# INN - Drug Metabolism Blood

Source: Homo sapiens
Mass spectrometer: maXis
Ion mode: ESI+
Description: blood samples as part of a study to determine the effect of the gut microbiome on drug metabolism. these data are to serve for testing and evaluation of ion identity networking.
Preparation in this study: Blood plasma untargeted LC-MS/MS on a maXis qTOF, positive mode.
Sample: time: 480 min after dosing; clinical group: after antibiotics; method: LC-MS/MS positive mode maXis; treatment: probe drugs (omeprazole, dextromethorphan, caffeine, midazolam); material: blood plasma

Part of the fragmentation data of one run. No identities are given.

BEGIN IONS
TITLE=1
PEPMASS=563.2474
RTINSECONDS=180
181.0797 95
199.0184 171
308.1767 97
387.2166 785
404.9879 107
405.2319 243
429.2214 117
546.2227 102
560.2766 174
563.2481 999
END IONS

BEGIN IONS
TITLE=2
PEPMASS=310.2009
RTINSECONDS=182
85.0263 374
103.0365 124
108.0869 124
191.0413 161
204.0834 110
253.1536 130
268.0264 113
271.2089 120
272.8798 158
310.2032 999
END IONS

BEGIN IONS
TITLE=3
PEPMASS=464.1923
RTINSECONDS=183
136.0498 130
169.0571 91
202.1583 120
203.0682 415
260.2010 99
288.1582 999
289.1620 540
331.0215 89
377.0524 110
464.1927 665
END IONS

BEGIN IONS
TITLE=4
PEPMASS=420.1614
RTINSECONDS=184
185.1037 63
197.1047 109
223.0524 60
254.9718 68
299.1397 999
300.1418 96
303.0815 71
321.0385 71
395.1178 60
401.1434 71
END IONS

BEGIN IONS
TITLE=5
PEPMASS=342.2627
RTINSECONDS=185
83.0856 101
120.0526 69
227.0948 87
249.0768 92
278.0032 133
300.9616 92
313.1970 84
319.0187 81
319.1206 90
342.2641 999
END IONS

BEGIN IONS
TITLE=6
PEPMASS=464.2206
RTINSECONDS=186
159.0280 112
203.0748 118
215.1388 123
288.1601 182
297.1188 348
300.1374 168
391.1921 174
413.3009 140
447.2451 196
464.2183 999
END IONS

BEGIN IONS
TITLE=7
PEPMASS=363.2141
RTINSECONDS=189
150.0935 68
163.1089 92
168.1018 81
269.1889 125
281.1558 75
297.1813 82
327.1971 240
345.1985 105
361.2000 230
363.2173 999
END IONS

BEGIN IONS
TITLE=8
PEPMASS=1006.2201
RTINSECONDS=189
203.0546 121
292.0995 121
644.0084 999
645.0087 245
646.0164 191
819.4548 131
860.5410 127
866.7728 134
870.0151 141
872.8750 134
END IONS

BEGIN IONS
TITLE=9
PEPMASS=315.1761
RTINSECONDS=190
93.0696 103
149.0610 126
172.0179 118
211.1261 93
232.1378 111
243.0962 103
266.2466 86
273.0005 98
290.9426 88
315.1801 999
END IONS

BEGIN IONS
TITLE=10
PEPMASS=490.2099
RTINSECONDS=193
197.0638 70
229.0842 658
273.1257 81
303.1608 81
314.1752 999
315.1754 155
323.3198 74
433.3653 85
441.9907 99
488.3021 139
END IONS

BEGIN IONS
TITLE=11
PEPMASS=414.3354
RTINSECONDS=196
141.0176 106
141.1378 123
163.0336 84
168.0684 78
236.9282 117
255.0837 95
288.1263 95
332.0844 89
353.0864 92
414.3409 999
END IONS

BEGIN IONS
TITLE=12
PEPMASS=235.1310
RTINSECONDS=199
134.9756 34
163.1408 50
195.0080 39
195.1380 42
213.0086 48
235.1335 999
END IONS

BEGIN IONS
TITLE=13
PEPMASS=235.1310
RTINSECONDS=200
117.0475 54
188.9584 30
191.1770 24
202.1119 85
211.1107 66
229.9770 68
235.1314 999
END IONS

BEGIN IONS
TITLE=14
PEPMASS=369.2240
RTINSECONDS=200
226.1407 75
239.0878 107
251.1878 77
285.0685 69
296.1917 95
317.9885 71
351.1402 69
354.2497 69
367.0721 91
369.2291 999
END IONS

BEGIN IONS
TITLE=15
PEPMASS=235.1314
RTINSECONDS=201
151.0055 126
161.1269 53
177.0474 53
229.9947 101
231.0697 141
235.1302 999
END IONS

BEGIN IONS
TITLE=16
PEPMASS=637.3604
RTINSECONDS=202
286.1270 114
306.1113 126
340.1072 123
355.1201 138
434.7983 144
460.3434 198
461.3244 999
462.3340 150
611.2488 129
637.3575 660
END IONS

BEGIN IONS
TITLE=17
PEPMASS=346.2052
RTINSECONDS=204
121.0974 125
261.1134 125
262.8974 125
265.1579 160
266.2187 132
300.2084 180
311.1992 139
312.2305 139
328.1979 312
346.2024 999
END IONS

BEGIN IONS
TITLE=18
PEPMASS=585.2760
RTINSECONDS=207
285.1224 444
287.1341 159
288.1389 111
299.1350 193
300.1357 102
550.2333 105
568.2397 370
569.2402 186
583.2477 106
585.2701 999
END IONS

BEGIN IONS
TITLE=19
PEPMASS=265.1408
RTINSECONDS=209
105.0733 96
156.9909 159
249.2175 96
250.0608 125
263.2004 93
265.1411 999
END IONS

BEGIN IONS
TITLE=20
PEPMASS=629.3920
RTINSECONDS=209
339.2819 142
362.1016 106
381.3166 752
382.3164 150
399.3268 999
400.3171 239
417.3343 329
418.3373 243
432.3100 173
576.3708 104
END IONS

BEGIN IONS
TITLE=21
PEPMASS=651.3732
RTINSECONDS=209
161.1311 114
184.0734 133
299.1410 155
475.3404 999
476.3348 138
586.3134 109
623.0598 160
648.3391 144
649.2493 133
651.3732 969
END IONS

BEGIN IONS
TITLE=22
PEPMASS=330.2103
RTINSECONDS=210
97.0645 120
113.0941 155
149.1337 155
193.0965 155
238.2124 127
253.2137 130
269.1760 120
275.1715 117
284.2006 168
330.2095 999
END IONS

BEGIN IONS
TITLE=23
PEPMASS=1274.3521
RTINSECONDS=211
230.1165 844
485.2262 788
1136.4122 731
1199.3694 900
1221.3568 816
1238.4907 760
1241.1934 774
1241.9072 957
1269.5493 957
1274.3518 999
END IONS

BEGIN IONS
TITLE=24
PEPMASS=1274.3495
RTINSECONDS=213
230.1121 201
358.1714 320
359.1808 236
462.2157 169
1082.7922 134
1218.1243 180
1254.7079 137
1265.6864 145
1271.4460 166
1274.3372 999
END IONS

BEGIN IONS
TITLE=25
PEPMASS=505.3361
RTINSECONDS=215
150.0500 64
226.2125 104
234.2258 68
249.1583 80
293.2570 75
361.1568 68
415.1737 73
466.2787 114
484.2776 82
505.3334 999
END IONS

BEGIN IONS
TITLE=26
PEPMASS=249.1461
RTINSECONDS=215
109.0621 32
111.1173 44
145.0190 33
176.1664 39
192.0985 24
206.1397 44
207.0327 57
213.1383 36
246.8514 16
249.1464 999
END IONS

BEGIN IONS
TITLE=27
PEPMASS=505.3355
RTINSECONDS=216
173.0558 109
176.1576 132
285.1884 172
303.1908 106
331.1902 212
345.1379 109
422.9634 109
445.5400 115
461.2086 155
505.3361 999
END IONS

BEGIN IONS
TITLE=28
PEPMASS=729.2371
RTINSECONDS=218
269.0484 47
275.0648 39
287.0584 33
305.0695 37
323.0789 42
499.1426 243
500.1454 77
517.1537 999
518.1564 304
519.1577 73
END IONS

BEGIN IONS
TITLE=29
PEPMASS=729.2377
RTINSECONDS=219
269.0485 57
275.0641 43
287.0603 37
305.0701 33
323.0796 47
499.1442 272
500.1471 63
517.1534 999
518.1572 298
519.1596 60
END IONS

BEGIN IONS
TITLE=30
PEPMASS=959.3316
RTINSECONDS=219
269.0481 36
499.1427 285
500.1478 101
501.1505 20
517.1535 999
518.1564 287
519.1595 67
729.2385 124
730.2413 55
END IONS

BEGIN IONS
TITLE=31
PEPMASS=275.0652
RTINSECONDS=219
83.0828 12
86.0097 12
137.0975 12
147.0795 11
155.0771 12
217.0772 16
231.0907 12
256.2697 21
268.9100 12
275.0664 999
END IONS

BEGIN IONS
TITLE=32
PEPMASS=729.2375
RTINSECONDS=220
269.0485 42
275.0616 32
287.0578 47
305.0679 34
323.0776 74
499.1424 239
500.1464 49
517.1531 999
518.1561 357
519.1586 58
END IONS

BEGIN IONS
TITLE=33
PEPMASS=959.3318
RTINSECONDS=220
269.0474 54
287.0582 34
499.1431 327
500.1471 88
501.1526 23
517.1541 999
518.1560 333
519.1624 65
729.2385 89
730.2407 49
END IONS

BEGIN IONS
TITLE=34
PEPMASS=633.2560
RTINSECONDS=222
205.0961 94
227.1153 67
299.1348 206
300.1391 112
301.1138 61
498.2238 97
515.2325 61
539.0549 62
597.2399 83
633.2575 999
END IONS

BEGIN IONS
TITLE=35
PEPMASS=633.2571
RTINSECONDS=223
183.0686 107
190.0872 105
205.1015 96
260.1212 101
297.9329 87
299.1417 245
300.1423 146
403.0195 90
429.1604 129
633.2579 999
END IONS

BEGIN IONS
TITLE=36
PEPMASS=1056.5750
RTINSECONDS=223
366.1396 237
647.6030 178
764.2604 182
854.0395 194
861.1983 182
929.5216 245
1021.2706 194
1028.1373 221
1051.7028 190
1056.5726 999
END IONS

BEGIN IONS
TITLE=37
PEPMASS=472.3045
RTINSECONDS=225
80.9472 55
160.0559 60
204.1318 57
219.1270 60
328.2551 75
401.1272 60
415.2749 57
424.2241 59
470.3324 174
472.3063 999
END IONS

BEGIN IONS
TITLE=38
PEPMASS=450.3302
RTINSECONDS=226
135.1146 45
161.1308 46
201.1620 47
215.1805 60
321.2578 115
339.2701 299
340.2680 58
414.2990 999
415.3020 199
432.3100 107
END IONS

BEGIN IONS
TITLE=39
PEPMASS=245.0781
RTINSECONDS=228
176.1158 88
192.0923 81
208.1840 88
229.1882 141
230.1835 70
245.0764 999
END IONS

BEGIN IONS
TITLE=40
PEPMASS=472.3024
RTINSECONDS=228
150.9312 35
245.0800 97
251.1617 217
273.1377 48
307.2033 47
317.9763 37
397.2737 49
454.2809 39
458.2651 45
472.3059 999
END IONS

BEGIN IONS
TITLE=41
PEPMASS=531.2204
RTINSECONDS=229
309.1832 51
310.1817 20
355.1901 148
356.1941 54
357.1917 16
373.1910 31
432.2599 15
485.2072 42
494.2696 20
531.2222 999
END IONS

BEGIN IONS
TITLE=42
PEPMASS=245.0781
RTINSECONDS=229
165.0914 114
170.0943 41
179.9911 61
211.0493 37
229.1884 55
229.2088 63
245.0766 999
END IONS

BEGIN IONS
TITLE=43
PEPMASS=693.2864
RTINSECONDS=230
81.0697 108
121.0978 108
270.9661 108
311.1892 110
355.1871 354
361.0774 999
362.0819 436
531.2137 147
623.2817 133
632.9680 153
END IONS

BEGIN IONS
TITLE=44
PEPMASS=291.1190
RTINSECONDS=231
123.1147 163
125.0947 201
160.0582 206
217.2049 225
224.9268 134
245.1069 177
249.0549 91
253.0725 148
291.1222 999
END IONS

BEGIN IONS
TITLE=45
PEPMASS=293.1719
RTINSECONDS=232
85.0302 96
123.0784 61
151.0734 68
179.0271 61
219.1293 57
229.0009 57
239.1347 44
265.8900 41
293.1724 999
END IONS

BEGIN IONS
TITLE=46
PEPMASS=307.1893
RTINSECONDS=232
80.9371 70
86.0960 72
184.9353 64
189.0189 83
192.9121 66
229.0316 72
238.1339 74
289.1736 72
305.1677 178
307.1890 999
END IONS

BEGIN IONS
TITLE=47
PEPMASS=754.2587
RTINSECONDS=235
286.1287 222
299.1386 997
300.1478 139
450.1154 168
452.1163 92
468.1222 263
584.2609 999
585.2628 170
586.2672 196
736.2432 124
END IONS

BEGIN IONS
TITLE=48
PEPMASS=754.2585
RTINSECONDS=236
286.1305 477
299.1376 999
300.1427 280
438.1114 113
450.1147 336
468.1215 291
584.2633 931
585.2639 751
587.2634 148
736.2453 191
END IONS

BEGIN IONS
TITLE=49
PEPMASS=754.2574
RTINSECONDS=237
286.1367 196
299.1381 591
300.1404 252
450.1064 148
451.1137 174
452.1151 147
468.1373 141
584.2629 999
585.2701 259
754.2645 134
END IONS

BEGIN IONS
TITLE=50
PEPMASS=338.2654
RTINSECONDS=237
80.9497 82
127.0805 77
165.0554 77
241.0056 85
251.0805 121
270.1100 121
293.1734 70
308.2207 103
336.2468 121
338.2656 999
END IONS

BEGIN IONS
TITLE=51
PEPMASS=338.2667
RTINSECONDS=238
80.9462 28
127.0765 35
233.0787 27
273.9041 47
297.1418 32
298.8806 34
303.1606 29
336.1213 55
336.2532 72
338.2653 999
END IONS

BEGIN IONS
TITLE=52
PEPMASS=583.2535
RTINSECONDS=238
279.1118 113
285.1244 154
297.1233 125
313.1584 87
506.2169 114
510.2275 107
524.2440 81
558.0370 87
566.2257 195
583.2570 999
END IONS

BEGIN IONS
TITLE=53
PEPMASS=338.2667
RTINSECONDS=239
236.9628 72
252.1351 95
258.9492 80
269.1000 87
279.1951 78
313.1972 78
335.1163 80
336.1212 95
336.2525 103
338.2672 999
END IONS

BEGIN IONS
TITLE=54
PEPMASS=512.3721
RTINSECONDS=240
149.1351 132
175.1484 157
203.1287 112
241.0971 154
279.0888 106
297.1182 112
360.8903 116
427.0621 106
486.0438 129
512.3780 999
END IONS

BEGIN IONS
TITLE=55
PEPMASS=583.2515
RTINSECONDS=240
286.1305 114
297.1180 194
348.9066 123
448.9622 148
463.1515 177
470.1035 151
527.0652 160
566.2184 220
581.2415 163
583.2581 999
END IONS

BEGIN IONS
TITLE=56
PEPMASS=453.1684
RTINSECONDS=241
211.9731 108
283.1594 87
364.0648 82
375.1849 97
379.2077 92
408.0077 115
430.1012 92
431.0552 85
451.3030 95
453.1623 999
END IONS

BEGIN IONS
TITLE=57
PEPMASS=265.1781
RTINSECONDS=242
149.0591 86
155.0890 66
203.1860 119
205.1273 66
221.1890 89
265.1794 999
END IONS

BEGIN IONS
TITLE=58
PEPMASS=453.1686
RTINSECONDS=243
121.0987 105
288.8584 108
292.1505 108
311.2608 137
339.9484 108
344.6568 108
354.0911 102
366.7147 96
416.3284 111
453.1647 999
END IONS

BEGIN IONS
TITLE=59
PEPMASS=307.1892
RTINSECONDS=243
230.9153 46
245.2024 76
248.8806 39
271.2019 60
278.8669 46
291.2064 48
302.8683 57
305.2109 240
307.1850 999
END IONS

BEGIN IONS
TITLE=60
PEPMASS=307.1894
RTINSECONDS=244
107.0450 82
111.0428 67
191.1366 90
206.8906 60
220.9678 75
265.1420 82
267.1613 95
304.0988 50
305.2092 54
307.1876 999
END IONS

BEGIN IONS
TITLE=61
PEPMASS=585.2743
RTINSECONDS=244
210.9699 98
216.1052 100
257.1279 93
299.1393 999
300.1456 409
407.1766 113
488.1503 88
520.3240 103
583.2693 98
585.2728 103
END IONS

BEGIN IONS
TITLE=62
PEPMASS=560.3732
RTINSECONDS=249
166.0494 79
179.9742 87
241.2065 89
254.8495 63
299.2671 75
364.9443 73
436.8900 73
515.2097 87
544.3177 112
560.3699 999
END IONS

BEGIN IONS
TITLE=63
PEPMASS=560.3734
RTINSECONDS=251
89.0593 83
209.0477 65
258.0476 73
326.2701 87
337.2122 71
437.0972 90
443.0823 92
475.8514 69
533.9467 73
560.3777 999
END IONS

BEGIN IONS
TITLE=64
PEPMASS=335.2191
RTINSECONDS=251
175.1081 38
211.0211 44
264.0926 36
279.2021 53
295.1405 32
306.2532 54
332.1871 30
333.2034 105
333.2396 34
335.2217 999
END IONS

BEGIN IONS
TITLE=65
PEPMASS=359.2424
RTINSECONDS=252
128.9506 45
195.1344 44
237.2193 48
288.9266 47
294.9872 42
302.2489 55
321.2360 41
357.2089 79
357.2736 145
359.2376 999
END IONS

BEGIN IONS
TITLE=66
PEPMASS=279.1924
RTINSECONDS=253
123.9995 52
136.9316 47
179.1420 47
180.9619 74
183.1390 60
209.1550 54
214.1327 54
217.0888 50
217.1842 72
279.1929 999
END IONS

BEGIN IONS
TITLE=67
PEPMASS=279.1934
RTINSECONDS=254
125.0951 72
155.1418 75
200.9912 61
217.1955 74
225.8203 77
231.9987 61
234.1576 72
245.1475 75
261.2126 53
279.1930 999
END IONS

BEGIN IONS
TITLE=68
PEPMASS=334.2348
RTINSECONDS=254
82.9428 44
85.1004 69
199.1512 43
235.1702 44
240.2638 59
287.0948 69
301.1807 90
313.1644 71
314.2281 44
334.2368 999
END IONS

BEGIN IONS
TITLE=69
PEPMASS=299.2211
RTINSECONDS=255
85.0581 65
121.1006 59
136.1253 54
187.1511 54
262.1595 56
263.2099 85
276.1320 71
282.2805 64
283.1711 64
299.2177 999
END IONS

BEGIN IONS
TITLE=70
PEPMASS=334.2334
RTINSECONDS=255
80.9477 35
247.0879 34
265.1307 33
277.1410 42
282.2235 37
283.1096 37
288.1470 36
317.2247 44
332.1628 49
334.2363 999
END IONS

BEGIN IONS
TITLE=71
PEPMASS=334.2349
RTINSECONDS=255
109.0963 39
167.0102 36
247.1296 54
257.1430 39
262.1079 32
273.1492 48
277.1565 37
315.1637 36
319.1830 43
334.2361 999
END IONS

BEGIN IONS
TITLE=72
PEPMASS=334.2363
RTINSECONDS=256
83.0846 29
187.1074 28
203.1804 38
243.2172 25
250.1899 35
273.1436 41
279.0598 30
308.0011 21
315.2400 26
334.2347 999
END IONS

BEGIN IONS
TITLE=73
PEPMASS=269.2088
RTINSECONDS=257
109.1029 373
121.1001 457
125.0939 421
169.0927 397
192.9432 541
197.0239 421
209.0684 445
215.1851 409
251.2049 999
266.9442 590
END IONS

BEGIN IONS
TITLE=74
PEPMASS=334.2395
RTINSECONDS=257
95.0818 775
107.0813 734
151.1043 999
219.1678 611
289.2115 816
295.1683 632
299.2068 591
303.0021 611
309.1386 632
331.1356 693
END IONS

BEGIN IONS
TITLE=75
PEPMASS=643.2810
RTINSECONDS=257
283.0126 286
334.2320 204
443.1392 125
452.8769 131
461.2079 289
463.2136 151
540.8788 122
601.0789 131
641.4012 148
643.2847 999
END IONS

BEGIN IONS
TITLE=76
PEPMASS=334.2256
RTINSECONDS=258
119.0848 911
136.1183 794
155.9514 823
196.9588 706
233.1573 999
282.0848 882
309.1104 970
END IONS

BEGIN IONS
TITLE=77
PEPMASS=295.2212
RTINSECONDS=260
83.0853 105
95.0849 120
121.0648 96
149.0964 117
174.1332 96
179.1414 102
219.0758 120
237.0883 114
243.1377 96
295.2242 999
END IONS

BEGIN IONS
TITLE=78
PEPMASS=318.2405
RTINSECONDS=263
119.0867 24
181.0884 64
230.2549 38
235.1716 67
249.1130 44
285.2033 48
299.1945 54
300.2023 31
311.8808 28
318.2424 999
END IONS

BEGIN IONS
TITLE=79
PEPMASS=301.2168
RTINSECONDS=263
135.1194 107
169.1024 79
177.1690 93
201.1246 110
212.1282 98
225.1069 91
243.1750 258
248.8025 81
283.1676 88
301.2177 999
END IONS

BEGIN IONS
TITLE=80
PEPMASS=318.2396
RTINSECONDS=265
76.0222 42
114.0907 22
189.1626 38
316.1902 45
318.2432 999
END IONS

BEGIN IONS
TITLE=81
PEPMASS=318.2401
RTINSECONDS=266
150.0608 36
198.8695 40
211.2057 45
212.8679 43
219.1350 28
230.0426 38
287.9525 59
295.1222 53
299.1997 31
318.2415 999
END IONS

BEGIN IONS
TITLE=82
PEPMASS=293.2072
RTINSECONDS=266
95.0853 67
141.1249 148
151.0644 59
160.0645 77
227.0305 69
228.0755 81
248.9426 63
250.0970 67
277.2178 142
293.2103 999
END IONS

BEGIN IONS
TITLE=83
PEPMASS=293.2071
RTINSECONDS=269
97.1005 32
109.0985 29
133.0968 27
149.1338 42
163.1479 35
183.0741 24
257.2259 20
272.9457 25
291.2732 34
293.2097 999
END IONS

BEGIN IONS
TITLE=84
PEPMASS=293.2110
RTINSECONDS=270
153.0856 79
181.1570 89
222.1165 79
233.2278 135
243.2791 66
253.1480 89
266.9695 74
273.2515 74
283.1794 68
293.2067 999
END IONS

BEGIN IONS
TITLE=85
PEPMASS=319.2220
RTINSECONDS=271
111.1164 44
200.8484 40
240.2378 44
275.2023 44
299.1385 41
299.1678 38
301.1969 34
302.2063 38
317.2064 224
319.2258 999
END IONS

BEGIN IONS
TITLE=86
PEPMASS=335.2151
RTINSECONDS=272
97.0965 94
100.0731 67
133.0829 67
147.1117 82
149.1301 73
207.1288 71
232.2252 65
281.2632 90
299.2438 67
335.2172 999
END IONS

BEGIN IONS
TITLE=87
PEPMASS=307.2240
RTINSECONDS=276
97.1019 100
100.9491 100
183.1687 93
249.2104 109
270.9672 74
289.1204 87
289.2410 74
300.8159 93
305.2899 106
307.2213 999
END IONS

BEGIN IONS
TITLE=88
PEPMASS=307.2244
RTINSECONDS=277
121.0999 94
133.0988 77
141.0631 50
199.0645 86
229.1970 55
264.9840 38
265.1416 91
305.2036 50
307.2254 999
END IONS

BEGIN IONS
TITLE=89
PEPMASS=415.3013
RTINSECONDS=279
157.1259 101
185.0955 107
209.0966 211
209.1323 98
245.2284 130
271.1738 93
337.8997 168
343.2039 93
398.0978 98
415.3040 999
END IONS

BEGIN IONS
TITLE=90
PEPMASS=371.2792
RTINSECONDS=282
85.0666 94
175.0347 59
215.1949 59
267.9886 56
271.2038 59
311.2581 59
315.1955 59
332.2299 61
355.0680 138
371.2779 999
END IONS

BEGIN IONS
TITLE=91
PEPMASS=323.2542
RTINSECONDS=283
87.0768 101
111.0820 101
135.1177 96
137.1312 165
265.2552 251
283.2596 165
284.2727 91
312.0370 101
321.2365 185
323.2533 999
END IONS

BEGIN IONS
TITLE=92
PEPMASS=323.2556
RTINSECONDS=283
141.1161 85
177.1567 124
199.1476 96
205.1926 67
214.1904 67
277.2095 73
288.1421 119
313.2074 80
321.2394 344
323.2537 999
END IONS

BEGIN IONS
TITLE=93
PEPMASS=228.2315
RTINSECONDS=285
102.0903 99
111.1149 126
117.0905 73
157.0973 90
159.9632 85
163.0910 78
195.1106 102
228.2343 999
END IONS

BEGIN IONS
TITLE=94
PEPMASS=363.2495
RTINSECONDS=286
132.9872 70
217.1952 60
237.2245 60
277.2110 56
292.1721 56
292.2230 56
292.3629 51
301.1497 55
361.2676 342
363.2530 999
END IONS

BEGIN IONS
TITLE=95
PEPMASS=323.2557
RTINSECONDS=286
123.0774 141
153.1255 126
165.1277 132
176.0689 117
213.1837 132
305.2500 237
307.2591 175
321.1244 145
321.2404 999
323.2546 403
END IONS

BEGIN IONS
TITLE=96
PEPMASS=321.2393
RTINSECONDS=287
81.0678 39
113.0975 31
125.1330 43
195.1342 30
205.1188 31
247.2428 54
265.2611 46
304.1985 30
319.2226 263
321.2411 999
END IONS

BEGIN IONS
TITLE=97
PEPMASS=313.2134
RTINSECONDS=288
109.1003 78
233.2271 93
238.2251 60
251.2280 36
286.0703 71
293.9897 51
304.1841 71
311.1863 73
313.2126 999
END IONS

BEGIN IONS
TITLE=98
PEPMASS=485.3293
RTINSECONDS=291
123.0788 103
167.1103 111
181.1571 108
186.1205 148
250.1858 100
263.1960 174
297.2484 100
429.3370 130
483.3145 100
485.3256 999
END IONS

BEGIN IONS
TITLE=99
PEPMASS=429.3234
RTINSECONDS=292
101.0559 110
132.1036 110
155.0119 110
169.0282 153
209.1131 158
293.2148 177
346.2363 93
371.1902 112
427.3649 127
429.3224 999
END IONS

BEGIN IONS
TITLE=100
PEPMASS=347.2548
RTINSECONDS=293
266.2556 83
271.2153 102
285.2589 83
289.2144 81
301.2515 100
306.2112 67
312.1487 90
327.1787 64
345.2397 140
347.2571 999
END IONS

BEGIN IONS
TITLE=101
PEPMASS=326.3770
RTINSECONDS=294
82.9435 54
93.0515 47
109.0984 40
253.1275 62
260.1660 45
266.9315 47
280.2563 58
283.0921 34
310.3155 35
326.3793 999
END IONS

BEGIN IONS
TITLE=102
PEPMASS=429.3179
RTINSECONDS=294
175.0979 113
209.1042 110
226.9538 113
299.2166 128
323.2646 104
350.0163 107
371.3046 119
393.3154 101
405.2303 131
429.3150 999
END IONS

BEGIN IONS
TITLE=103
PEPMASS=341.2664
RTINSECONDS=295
137.0949 101
142.1595 35
217.0400 37
217.1938 34
221.2234 33
245.2287 35
298.2753 154
305.3455 32
339.1385 39
341.2663 999
END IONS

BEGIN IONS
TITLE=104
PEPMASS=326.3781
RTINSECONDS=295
109.1032 40
133.1001 36
173.1014 48
186.2225 86
228.0748 42
260.0862 25
291.2586 36
307.2008 29
317.2561 30
326.3792 999
END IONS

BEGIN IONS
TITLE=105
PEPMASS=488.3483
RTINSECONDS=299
249.1874 319
321.2338 441
365.2247 348
427.3102 500
455.3572 376
467.3825 536
473.3524 557
485.3212 999
486.2854 811
486.3279 818
END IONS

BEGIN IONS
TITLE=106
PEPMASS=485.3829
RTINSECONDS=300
97.0598 407
291.2348 654
347.2549 468
405.3251 566
413.3387 583
431.3419 999
447.3491 407
465.3616 814
468.3886 398
483.3046 460
END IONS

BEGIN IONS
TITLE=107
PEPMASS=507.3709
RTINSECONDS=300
277.2120 137
315.0294 94
319.2368 96
321.2836 105
337.2282 133
339.2593 148
340.2547 139
489.3544 141
505.3490 684
507.3658 999
END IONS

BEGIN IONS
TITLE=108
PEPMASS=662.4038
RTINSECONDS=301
230.1664 68
250.1483 73
299.0833 60
339.2705 130
411.2803 58
414.3013 999
415.3034 252
432.3074 100
644.4044 114
662.3978 63
END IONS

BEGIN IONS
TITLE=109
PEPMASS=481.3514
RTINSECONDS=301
111.1138 71
277.2172 59
293.2094 59
339.2475 234
343.2150 76
423.3479 63
443.3185 78
479.3372 181
479.3765 62
481.3530 999
END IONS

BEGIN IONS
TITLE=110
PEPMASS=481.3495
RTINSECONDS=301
111.1144 73
245.1192 81
281.2685 103
322.2528 76
339.2511 173
413.3436 106
465.3646 110
467.3782 94
479.3430 113
481.3454 999
END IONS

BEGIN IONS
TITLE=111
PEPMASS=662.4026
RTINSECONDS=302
332.1762 95
339.2723 151
414.3001 999
415.3061 182
432.3140 91
505.3040 78
625.3607 95
644.3900 145
659.3964 99
660.4189 87
END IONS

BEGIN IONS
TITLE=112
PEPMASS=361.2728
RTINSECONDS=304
215.1805 44
230.1608 30
251.0432 260
288.1676 65
318.8573 59
339.0352 78
339.1456 59
341.2162 47
359.2518 80
361.2716 999
END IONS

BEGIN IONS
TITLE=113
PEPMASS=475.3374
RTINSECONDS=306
123.0847 89
201.1640 109
299.2287 92
313.2497 89
348.2995 99
402.2624 97
473.1940 94
473.3245 673
473.3669 186
475.3343 999
END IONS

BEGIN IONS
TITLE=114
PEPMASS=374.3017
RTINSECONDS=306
89.0640 114
130.9693 95
171.0987 97
180.8969 83
187.0738 102
195.1130 78
246.2288 95
284.0526 90
337.3144 88
374.3039 999
END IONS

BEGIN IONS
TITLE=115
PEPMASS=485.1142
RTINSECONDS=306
123.1146 648
153.1245 617
171.1407 976
279.2284 476
281.2504 663
413.3448 382
451.2998 609
482.3602 359
483.3071 343
485.1176 999
END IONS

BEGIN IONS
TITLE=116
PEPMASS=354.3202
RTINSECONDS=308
112.1191 136
195.1733 278
295.2822 151
331.3027 999
332.2982 202
333.2957 142
335.2943 208
338.3423 172
339.3465 166
354.3192 344
END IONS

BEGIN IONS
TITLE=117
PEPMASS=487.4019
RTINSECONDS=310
83.0840 359
135.1178 587
153.1250 555
175.1454 370
253.2498 328
263.2346 349
281.2436 729
299.2599 999
431.3339 587
485.3210 624
END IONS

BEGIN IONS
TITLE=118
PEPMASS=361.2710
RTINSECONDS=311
93.0013 42
173.0555 36
301.2525 35
302.2446 34
321.1117 44
341.6538 39
345.1311 34
346.2862 34
359.2948 50
361.2705 999
END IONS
